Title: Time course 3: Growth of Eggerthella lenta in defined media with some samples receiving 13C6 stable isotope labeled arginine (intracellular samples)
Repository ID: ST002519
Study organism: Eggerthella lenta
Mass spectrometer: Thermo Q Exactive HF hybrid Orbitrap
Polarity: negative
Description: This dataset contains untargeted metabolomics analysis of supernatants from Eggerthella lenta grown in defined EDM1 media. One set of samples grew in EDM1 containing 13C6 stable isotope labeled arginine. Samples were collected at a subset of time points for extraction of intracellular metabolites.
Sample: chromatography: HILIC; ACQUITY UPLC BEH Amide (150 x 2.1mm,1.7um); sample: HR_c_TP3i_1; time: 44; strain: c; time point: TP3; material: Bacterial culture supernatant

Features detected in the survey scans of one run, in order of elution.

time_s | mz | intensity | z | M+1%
140 | 240.911 | 5.5e4 | - | -
140 | 136.910 | 5.0e4 | - | -
140 | 259.816 | 3.7e4 | - | -
140 | 172.868 | 3.2e4 | - | -
140 | 217.108 | 2.7e4 | - | -
140 | 231.998 | 2.3e4 | - | -
140 | 261.893 | 2.2e4 | - | -
140 | 188.888 | 1.9e4 | - | -
140 | 326.904 | 1.9e4 | - | -
140 | 190.888 | 1.8e4 | - | -
140 | 360.881 | 1.4e4 | - | -
140 | 212.945 | 1.4e4 | - | -
140 | 227.895 | 1.3e4 | - | -
141 | 169.018 | 1.5e5 | - | -
141 | 112.017 | 8.6e4 | - | -
141 | 256.950 | 5.6e4 | - | -
141 | 258.951 | 4.0e4 | - | -
141 | 203.093 | 3.2e4 | - | -
141 | 82.954 | 3.0e4 | - | -
141 | 138.907 | 1.9e4 | - | -
141 | 298.943 | 1.7e4 | - | -
141 | 203.104 | 1.7e4 | - | -
141 | 231.870 | 1.7e4 | - | -
141 | 260.946 | 1.6e4 | - | -
141 | 179.007 | 1.6e4 | - | -
141 | 417.855 | 1.6e4 | - | -
141 | 84.951 | 1.5e4 | - | -
141 | 324.938 | 1.3e4 | - | -
142 | 129.056 | 1.8e5 | - | -
142 | 98.949 | 5.6e4 | - | -
142 | 159.086 | 2.5e4 | - | -
142 | 146.997 | 1.6e4 | - | -
142 | 142.944 | 1.5e4 | - | -
142 | 452.864 | 1.4e4 | - | -
142 | 138.860 | 2.5e4 | - | -
142 | 174.016 | 2.5e4 | - | -
142 | 125.873 | 1.4e4 | - | -
143 | 111.042 | 1.4e5 | - | -
143 | 215.005 | 1.8e4 | - | -
143 | 364.874 | 1.4e4 | - | -
144 | 183.033 | 2.0e4 | - | -
144 | 168.999 | 1.6e4 | - | -
144 | 130.059 | 1.6e4 | - | -
145 | 92.920 | 1.5e4 | - | -
146 | 146.941 | 1.7e4 | - | -
147 | 202.091 | 2.9e4 | - | -
147 | 128.933 | 2.6e4 | - | -
147 | 257.819 | 9.5e4 | - | -
147 | 349.867 | 8.0e4 | - | -
147 | 147.066 | 4.5e4 | - | -
147 | 128.018 | 3.6e4 | - | -
147 | 187.061 | 3.6e4 | - | -
147 | 146.971 | 2.4e4 | - | -
147 | 128.878 | 1.7e4 | - | -
147 | 188.075 | 1.6e4 | - | -
147 | 258.171 | 1.3e4 | - | -
148 | 130.087 | 2.1e5 | - | -
148 | 386.842 | 5.7e4 | - | -
148 | 126.881 | 2.4e4 | - | -
148 | 190.918 | 1.5e4 | - | -
148 | 149.028 | 1.5e4 | - | -
148 | 231.918 | 1.4e4 | - | -
149 | 91.005 | 3.1e4 | - | -
149 | 263.920 | 1.5e4 | - | -
149 | 155.897 | 1.3e4 | - | -
149 | 126.936 | 3.6e4 | - | -
149 | 403.832 | 1.7e4 | - | -
149 | 326.830 | 1.7e4 | - | -
149 | 91.008 | 1.4e4 | - | -
152 | 103.040 | 7.0e4 | - | -
152 | 91.020 | 4.3e4 | - | -
152 | 103.920 | 3.2e4 | - | -
152 | 317.831 | 3.1e4 | - | -
152 | 275.880 | 2.6e4 | - | -
152 | 113.009 | 2.5e4 | - | -
152 | 187.910 | 1.7e4 | - | -
153 | 197.890 | 1.3e5 | - | -
153 | 253.093 | 6.7e4 | - | -
153 | 258.916 | 5.5e4 | - | -
153 | 315.834 | 3.9e4 | - | -
153 | 221.843 | 2.6e4 | - | -
153 | 229.874 | 2.2e4 | - | -
153 | 135.011 | 7.8e4 | - | -
153 | 376.813 | 1.6e4 | - | -
154 | 90.988 | 5.1e4 | - | -
154 | 190.880 | 2.6e4 | - | -
154 | 146.906 | 2.0e4 | - | -
155 | 170.871 | 4.3e4 | - | -
155 | 321.211 | 1.5e4 | - | -
155 | 339.839 | 5.6e4 | - | -
155 | 91.000 | 1.7e4 | - | -
155 | 287.089 | 1.3e4 | - | -
157 | 133.012 | 6.1e4 | - | -
157 | 132.015 | 2.3e4 | - | -
157 | 240.856 | 1.4e4 | - | -
160 | 136.863 | 1.3e5 | - | -
160 | 188.862 | 3.7e4 | - | -
160 | 230.960 | 2.5e4 | - | -
161 | 133.012 | 1.0e5 | - | -
161 | 115.015 | 4.8e4 | - | -
161 | 165.023 | 3.6e4 | - | -
161 | 147.066 | 3.6e4 | - | -
161 | 190.976 | 2.6e4 | - | -
161 | 87.045 | 2.5e4 | - | -
161 | 151.022 | 2.0e4 | - | -
161 | 146.972 | 2.0e4 | - | -
161 | 354.032 | 1.5e4 | - | -
161 | 190.918 | 1.4e4 | - | -
162 | 155.002 | 1.8e5 | 1 | 6
162 | 86.000 | 1.3e5 | - | -
162 | 118.051 | 1.2e5 | - | -
162 | 335.891 | 2.7e4 | - | -
162 | 217.866 | 2.0e4 | - | -
162 | 91.000 | 1.9e4 | - | -
162 | 212.017 | 1.7e4 | - | -
162 | 214.936 | 1.7e4 | - | -
162 | 114.990 | 1.5e4 | - | -
162 | 214.821 | 1.5e4 | - | -
162 | 115.004 | 1.3e4 | - | -
162 | 191.073 | 1.3e5 | - | -
162 | 117.000 | 3.2e4 | - | -
162 | 190.077 | 2.6e4 | - | -
162 | 231.866 | 1.7e4 | - | -
163 | 145.031 | 5.7e4 | - | -
163 | 134.014 | 4.9e4 | - | -
163 | 161.043 | 2.6e4 | - | -
163 | 201.983 | 2.4e4 | - | -
163 | 187.814 | 1.7e4 | - | -
163 | 189.038 | 1.7e4 | - | -
163 | 144.035 | 1.7e4 | - | -
163 | 212.087 | 1.5e4 | - | -
164 | 132.016 | 9.4e4 | - | -
164 | 205.051 | 2.1e4 | - | -
164 | 204.054 | 1.6e4 | - | -
164 | 233.045 | 1.5e4 | - | -
164 | 140.986 | 5.5e4 | - | -
164 | 163.006 | 1.4e4 | - | -
165 | 112.990 | 3.4e4 | - | -
167 | 104.021 | 1.8e5 | - | -
167 | 159.009 | 6.1e4 | - | -
167 | 131.014 | 2.1e4 | - | -
167 | 106.017 | 2.0e4 | - | -
167 | 164.984 | 1.9e4 | - | -
167 | 157.051 | 1.6e4 | - | -
167 | 218.014 | 1.4e4 | - | -
167 | 114.020 | 1.4e4 | - | -
168 | 132.016 | 1.2e5 | - | -
168 | 61.010 | 7.8e4 | - | -
168 | 203.021 | 7.7e4 | - | -
168 | 151.023 | 5.3e4 | - | -
168 | 179.015 | 4.9e4 | - | -
168 | 196.008 | 4.3e4 | - | -
168 | 249.021 | 4.1e4 | - | -
168 | 103.025 | 3.0e4 | - | -
168 | 150.026 | 2.7e4 | - | -
168 | 174.060 | 2.6e4 | - | -
168 | 236.079 | 2.1e4 | - | -
168 | 194.030 | 1.5e4 | - | -
169 | 134.014 | 1.0e5 | - | -
169 | 88.009 | 7.1e4 | - | -
169 | 138.988 | 5.1e4 | - | -
169 | 158.012 | 4.7e4 | - | -
169 | 129.976 | 4.4e4 | - | -
169 | 248.025 | 4.1e4 | - | -
169 | 107.013 | 3.9e4 | - | -
169 | 247.005 | 3.9e4 | - | -
169 | 176.023 | 2.9e4 | - | -
169 | 238.913 | 2.8e4 | - | -
169 | 60.014 | 2.3e4 | - | -
169 | 219.010 | 2.2e4 | - | -
169 | 161.007 | 2.0e4 | - | -
169 | 220.030 | 1.8e4 | - | -
169 | 175.021 | 1.6e4 | - | -
169 | 210.990 | 1.6e4 | - | -
169 | 130.017 | 1.5e4 | - | -
169 | 150.023 | 1.3e4 | - | -
170 | 177.019 | 3.3e4 | - | -
170 | 195.012 | 2.2e4 | - | -
170 | 247.028 | 1.6e4 | - | -
170 | 190.882 | 1.6e4 | - | -
170 | 168.013 | 1.5e4 | - | -
170 | 221.026 | 2.1e4 | - | -
171 | 133.992 | 3.0e4 | - | -
171 | 263.853 | 2.6e4 | - | -
171 | 246.009 | 1.8e4 | - | -
172 | 203.093 | 5.2e4 | - | -
172 | 160.936 | 3.9e4 | - | -
172 | 131.019 | 1.6e4 | - | -
172 | 231.870 | 1.3e4 | - | -
173 | 178.018 | 3.7e4 | - | -
173 | 146.970 | 1.6e4 | - | -
176 | 133.012 | 1.9e5 | - | -
176 | 202.998 | 3.4e4 | - | -
176 | 91.000 | 2.0e4 | - | -
176 | 112.981 | 1.5e4 | - | -
177 | 185.009 | 4.3e4 | - | -
177 | 84.009 | 3.3e4 | - | -
177 | 165.023 | 3.2e4 | - | -
177 | 178.051 | 2.7e4 | - | -
177 | 231.996 | 1.5e4 | - | -
177 | 183.082 | 1.5e4 | - | -
177 | 113.009 | 1.9e4 | - | -
179 | 146.941 | 1.8e4 | - | -
181 | 111.020 | 1.4e5 | - | -
181 | 91.020 | 4.1e4 | - | -
181 | 205.840 | 2.4e4 | - | -
181 | 190.979 | 2.0e4 | - | -
182 | 136.991 | 2.4e4 | - | -
183 | 152.003 | 4.6e4 | - | -
184 | 190.055 | 8.7e4 | - | -
184 | 112.964 | 3.2e4 | - | -
187 | 112.992 | 1.4e4 | - | -
189 | 133.012 | 6.9e4 | - | -
189 | 132.016 | 4.3e4 | - | -
189 | 148.062 | 2.4e4 | - | -
189 | 91.000 | 2.1e4 | - | -
189 | 264.948 | 1.6e4 | - | -
189 | 112.981 | 1.5e4 | - | -
189 | 212.132 | 2.3e4 | - | -
189 | 212.005 | 1.4e4 | - | -
190 | 191.056 | 2.8e4 | - | -
190 | 174.060 | 2.2e4 | - | -
190 | 91.000 | 1.9e4 | - | -
190 | 146.971 | 1.8e4 | - | -
190 | 212.063 | 1.5e4 | - | -
190 | 190.918 | 1.3e4 | - | -
191 | 96.960 | 4.5e4 | - | -
191 | 134.895 | 1.7e4 | - | -
192 | 140.986 | 5.2e4 | - | -
192 | 91.000 | 2.0e4 | - | -
192 | 177.903 | 1.5e4 | - | -
194 | 212.018 | 2.4e4 | - | -
195 | 190.925 | 2.9e4 | - | -
195 | 173.046 | 2.7e4 | - | -
195 | 214.820 | 1.5e4 | - | -
195 | 168.990 | 1.4e4 | - | -
195 | 118.051 | 1.2e5 | - | -
195 | 190.881 | 2.2e4 | - | -
195 | 174.926 | 1.8e4 | - | -
195 | 146.906 | 1.6e4 | - | -
195 | 187.814 | 1.6e4 | - | -
196 | 132.016 | 2.3e4 | - | -
197 | 260.916 | 1.5e4 | - | -
198 | 218.104 | 6.3e4 | - | -
198 | 214.936 | 1.6e4 | - | -
198 | 281.099 | 1.5e4 | - | -
199 | 190.859 | 2.2e4 | - | -
200 | 212.021 | 1.6e4 | - | -
201 | 61.980 | 3.2e4 | - | -
201 | 143.035 | 1.5e4 | - | -
201 | 171.043 | 6.1e4 | - | -
201 | 140.986 | 5.1e4 | - | -
201 | 165.023 | 3.4e4 | - | -
201 | 357.222 | 1.9e4 | - | -
201 | 173.040 | 1.7e4 | - | -
203 | 117.919 | 1.3e4 | - | -
205 | 167.002 | 1.4e4 | - | -
206 | 234.934 | 1.6e4 | - | -
207 | 93.046 | 1.1e5 | - | -
207 | 133.051 | 9.6e4 | 1 | 7
207 | 89.005 | 9.3e4 | - | -
207 | 165.023 | 3.5e4 | - | -
207 | 133.012 | 2.5e4 | - | -
208 | 135.011 | 1.1e5 | - | -
208 | 231.870 | 1.3e4 | - | -
208 | 231.999 | 1.3e4 | - | -
209 | 134.014 | 2.9e4 | - | -
209 | 212.134 | 2.0e4 | - | -
209 | 187.910 | 1.4e4 | - | -
212 | 91.020 | 5.2e4 | - | -
212 | 190.925 | 2.8e4 | - | -
212 | 191.928 | 2.2e4 | - | -
212 | 91.000 | 2.0e4 | - | -
212 | 112.980 | 1.5e4 | - | -
213 | 207.837 | 2.3e4 | - | -
213 | 212.016 | 1.9e4 | - | -
213 | 325.862 | 2.7e4 | - | -
213 | 294.897 | 1.4e4 | - | -
213 | 231.864 | 1.3e4 | - | -
214 | 214.825 | 1.7e4 | - | -
214 | 327.860 | 1.5e4 | - | -
214 | 102.957 | 1.4e4 | - | -
216 | 248.887 | 1.4e4 | - | -
217 | 225.088 | 1.7e4 | - | -
219 | 99.926 | 4.2e4 | - | -
220 | 113.009 | 2.5e4 | - | -
220 | 191.929 | 2.0e4 | - | -
221 | 91.020 | 4.7e4 | - | -
221 | 316.910 | 3.1e4 | - | -
222 | 229.039 | 1.5e4 | - | -
223 | 162.940 | 1.3e4 | - | -
223 | 128.010 | 4.3e4 | - | -
223 | 284.838 | 2.6e4 | - | -
223 | 91.000 | 2.3e4 | - | -
223 | 187.813 | 1.8e4 | - | -
223 | 190.879 | 1.8e4 | - | -
223 | 237.931 | 1.7e4 | - | -
223 | 157.931 | 1.4e4 | - | -
224 | 117.044 | 6.4e4 | - | -
224 | 117.014 | 3.6e4 | - | -
224 | 89.041 | 1.5e4 | - | -
225 | 231.012 | 1.8e4 | - | -
225 | 271.909 | 1.7e4 | - | -
225 | 180.015 | 1.6e4 | - | -
225 | 214.936 | 1.6e4 | - | -
225 | 164.836 | 8.5e4 | - | -
225 | 174.978 | 1.9e4 | - | -
225 | 364.875 | 1.6e4 | - | -
225 | 325.935 | 1.6e4 | - | -
225 | 388.891 | 1.4e4 | - | -
225 | 214.081 | 1.3e4 | - | -
226 | 216.944 | 2.1e5 | 1 | 5
226 | 130.087 | 2.1e5 | - | -
226 | 100.934 | 1.9e5 | - | -
226 | 206.915 | 1.8e5 | - | -
226 | 99.009 | 1.4e5 | - | -
226 | 233.935 | 1.3e5 | - | -
226 | 141.868 | 1.3e5 | - | -
226 | 201.997 | 1.2e5 | - | -
226 | 257.948 | 7.7e4 | 1 | 9
226 | 241.885 | 6.1e4 | - | -
226 | 277.861 | 5.7e4 | - | -
226 | 208.912 | 5.4e4 | - | -
226 | 185.007 | 5.2e4 | - | -
226 | 257.028 | 5.1e4 | - | -
226 | 288.966 | 5.0e4 | - | -
226 | 296.930 | 4.8e4 | - | -
226 | 279.858 | 4.3e4 | - | -
226 | 199.805 | 3.9e4 | - | -
226 | 269.911 | 3.9e4 | - | -
226 | 172.954 | 3.8e4 | - | -
226 | 243.881 | 3.7e4 | - | -
226 | 260.971 | 3.6e4 | - | -
226 | 113.007 | 3.5e4 | - | -
226 | 261.893 | 2.9e4 | - | -
226 | 222.830 | 2.5e4 | - | -
226 | 224.827 | 2.5e4 | - | -
226 | 298.931 | 2.4e4 | - | -
226 | 310.947 | 2.3e4 | - | -
226 | 212.131 | 2.3e4 | - | -
226 | 199.942 | 2.1e4 | - | -
226 | 235.920 | 2.0e4 | - | -
226 | 301.896 | 1.9e4 | - | -
226 | 242.892 | 1.9e4 | - | -
226 | 253.827 | 1.7e4 | - | -
226 | 235.933 | 1.4e4 | - | -
227 | 143.865 | 8.2e4 | - | -
227 | 161.026 | 4.0e4 | - | -
227 | 284.932 | 3.0e4 | - | -
227 | 261.942 | 2.4e4 | - | -
227 | 379.866 | 2.4e4 | - | -
227 | 311.925 | 2.2e4 | - | -
227 | 214.949 | 1.9e4 | - | -
227 | 231.997 | 1.8e4 | - | -
227 | 258.819 | 1.7e4 | - | -
227 | 212.063 | 1.6e4 | - | -
227 | 244.889 | 1.4e4 | - | -
227 | 214.868 | 1.3e4 | - | -
228 | 86.000 | 1.3e5 | - | -
228 | 259.816 | 7.5e4 | - | -
228 | 282.841 | 3.6e4 | - | -
228 | 101.934 | 2.4e4 | - | -
228 | 256.822 | 1.9e4 | - | -
228 | 145.862 | 1.5e4 | - | -
229 | 191.855 | 1.6e5 | - | -
229 | 143.035 | 6.2e4 | - | -
229 | 91.019 | 5.1e4 | - | -
229 | 189.077 | 4.5e4 | - | -
229 | 135.945 | 2.2e4 | - | -
229 | 249.922 | 2.0e4 | - | -
229 | 229.033 | 1.8e4 | - | -
229 | 301.922 | 1.7e4 | - | -
229 | 91.029 | 1.6e4 | - | -
229 | 146.971 | 1.4e4 | - | -
232 | 101.981 | 1.3e4 | - | -
233 | 122.025 | 3.7e4 | - | -
234 | 241.916 | 3.1e4 | - | -
234 | 119.947 | 3.1e4 | - | -
234 | 124.955 | 2.0e4 | - | -
234 | 89.009 | 3.6e4 | - | -
234 | 114.024 | 2.1e4 | - | -
234 | 231.866 | 1.4e4 | - | -
236 | 233.947 | 1.6e4 | - | -
236 | 357.881 | 1.4e4 | - | -
236 | 270.935 | 1.3e4 | - | -
237 | 171.947 | 1.1e5 | - | -
237 | 185.866 | 9.5e4 | - | -
237 | 115.021 | 8.6e4 | - | -
237 | 178.920 | 5.1e4 | - | -
237 | 157.012 | 5.1e4 | - | -
237 | 91.020 | 4.9e4 | - | -
237 | 174.002 | 4.0e4 | - | -
237 | 89.040 | 3.6e4 | - | -
237 | 205.940 | 3.3e4 | - | -
237 | 144.959 | 2.9e4 | - | -
237 | 221.843 | 2.7e4 | - | -
237 | 256.937 | 2.0e4 | - | -
237 | 186.864 | 1.4e4 | - | -
237 | 232.976 | 1.4e4 | - | -
237 | 188.949 | 1.3e5 | - | -
